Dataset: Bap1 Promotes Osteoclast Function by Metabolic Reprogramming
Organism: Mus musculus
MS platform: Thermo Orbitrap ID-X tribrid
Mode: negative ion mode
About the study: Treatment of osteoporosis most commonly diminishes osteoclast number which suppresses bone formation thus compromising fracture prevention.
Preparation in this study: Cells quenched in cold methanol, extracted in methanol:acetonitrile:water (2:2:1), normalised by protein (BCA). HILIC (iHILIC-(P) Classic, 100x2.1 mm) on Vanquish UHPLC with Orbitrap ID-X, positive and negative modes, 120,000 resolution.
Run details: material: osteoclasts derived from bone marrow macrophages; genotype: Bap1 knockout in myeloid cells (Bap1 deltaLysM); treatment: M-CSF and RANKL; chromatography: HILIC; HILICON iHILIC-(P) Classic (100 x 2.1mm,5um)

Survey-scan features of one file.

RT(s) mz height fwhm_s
802 124.040 9.3e3 99
802 92.022 7.2e3 178
802 131.036 1.3e3 101
804 592.830 1.9e3 64
804 158.047 1.3e3 44
806 99.020 2.4e4 48
806 141.020 2.7e3 31
806 438.848 1.9e3 39
806 187.134 1.6e3 76
808 87.004 1.9e3 109
810 115.051 1.4e4 17
810 155.002 1.3e4 23
810 96.977 5.1e3 25
810 156.951 1.7e3 19
812 112.986 4.0e4 14
812 91.040 2.0e4 23
812 123.902 1.2e4 14
814 75.009 2.6e4 19
814 121.041 1.9e4 25
814 116.035 1.5e4 23
814 82.041 1.4e4 31
814 111.020 9.3e3 27
814 147.056 1.3e3 99
816 101.024 2.2e4 52
816 130.087 2.1e4 31
816 173.496 4.5e3 85
816 132.030 1.4e3 74
818 216.925 1.9e4 81
818 243.124 1.4e3 45
818 494.844 1.4e3 47
818 227.129 1.3e3 35
820 134.047 1.9e4 78
820 135.045 1.3e4 43
822 98.025 3.3e4 60
822 92.025 5.8e3 42
822 151.061 3.5e3 58
822 122.036 2.2e3 79
824 78.959 3.6e3 12
825 109.041 8.4e3 29
825 88.004 8.2e3 39
825 147.030 2.6e3 23
825 570.848 2.5e3 89
825 117.004 2.1e3 76
825 149.945 1.2e3 41
827 166.054 1.2e4 68
827 86.975 4.7e3 80
827 93.019 3.8e3 18
827 117.030 1.5e3 82
827 133.052 1.4e3 10
829 148.040 1.1e4 140
829 111.020 8.9e3 14
829 318.881 1.3e3 27
831 98.025 3.5e4 25
831 126.905 8.4e3 33
833 115.051 1.3e4 23
833 96.977 5.3e3 25
833 167.071 1.4e3 27
835 112.052 2.2e4 12
835 113.024 4.9e3 162
835 173.497 3.9e3 24
835 156.942 1.6e3 35
837 194.906 1.6e4 115
837 91.030 1.2e4 37
837 516.826 1.3e3 74
841 127.015 8.6e3 72
843 73.029 6.1e3 163
843 256.918 2.6e3 113
843 147.030 2.5e3 18
843 396.860 2.1e3 52
847 88.041 2.2e4 8
849 276.911 1.3e3 12
851 196.939 3.9e4 14
851 112.052 2.3e4 20
851 91.040 2.2e4 68
851 116.928 1.7e4 45
851 115.051 1.3e4 16
851 116.072 1.1e4 18
851 113.036 9.1e3 88
851 436.840 2.0e3 35
851 147.030 2.0e3 18
851 83.026 1.8e3 12
851 141.092 1.6e3 80
851 184.061 1.5e3 16
851 594.807 1.2e3 41
853 130.087 2.0e4 14
853 121.030 1.1e4 12
853 683.268 4.0e3 18
853 78.959 3.0e3 27
853 174.041 1.5e3 109
853 298.928 1.3e3 55
855 75.009 2.9e4 31
855 116.928 1.9e4 6
855 116.035 1.3e4 12
855 135.045 1.3e4 10
855 97.041 1.1e4 23
855 88.004 8.7e3 25
855 86.025 6.2e3 10
857 121.041 1.9e4 24
857 96.977 4.9e3 12
857 683.270 2.1e3 14
